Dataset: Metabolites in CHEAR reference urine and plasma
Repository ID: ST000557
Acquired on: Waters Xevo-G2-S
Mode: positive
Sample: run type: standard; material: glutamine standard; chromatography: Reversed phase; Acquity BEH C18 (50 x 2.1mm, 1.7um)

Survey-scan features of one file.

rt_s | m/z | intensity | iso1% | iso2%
66 | 143.992 | 6.8e2 | - | -
66 | 130.963 | 6.1e2 | - | -
66 | 280.090 | 4.9e2 | - | -
66 | 1133.564 | 4.8e2 | - | -
66 | 158.003 | 4.7e2 | - | -
66 | 297.609 | 4.3e2 | - | -
66 | 90.528 | 3.2e2 | - | -
66 | 148.974 | 3.1e2 | - | -
66 | 1134.474 | 2.9e2 | - | -
66 | 102.036 | 2.7e2 | - | -
66 | 173.112 | 2.0e2 | - | -
67 | 143.998 | 8.0e2 | - | -
67 | 194.115 | 6.6e2 | - | -
67 | 1114.535 | 4.4e2 | - | -
67 | 141.984 | 3.8e2 | - | -
67 | 337.102 | 2.7e2 | - | -
67 | 199.179 | 2.4e2 | - | -
67 | 79.020 | 2.1e2 | - | -
67 | 303.900 | 2.1e2 | - | -
68 | 279.039 | 6.5e2 | - | -
68 | 280.097 | 6.4e2 | - | -
68 | 524.093 | 4.5e2 | - | -
68 | 322.887 | 4.5e2 | - | -
68 | 585.044 | 3.0e2 | - | -
70 | 503.127 | 8.1e2 | - | -
70 | 1135.531 | 3.4e2 | - | -
71 | 300.533 | 5.1e2 | - | -
71 | 297.615 | 4.0e2 | - | -
71 | 444.140 | 2.3e2 | - | -
72 | 569.083 | 4.0e2 | - | -
72 | 269.963 | 3.0e2 | - | -
73 | 558.246 | 7.0e2 | - | -
73 | 178.124 | 5.2e2 | - | -
73 | 539.078 | 2.1e2 | - | -
74 | 271.049 | 1.4e3 | - | -
74 | 273.054 | 1.1e3 | - | -
74 | 300.520 | 8.8e2 | - | -
74 | 556.168 | 8.5e2 | - | -
74 | 144.990 | 4.3e2 | - | -
74 | 182.973 | 3.3e2 | - | -
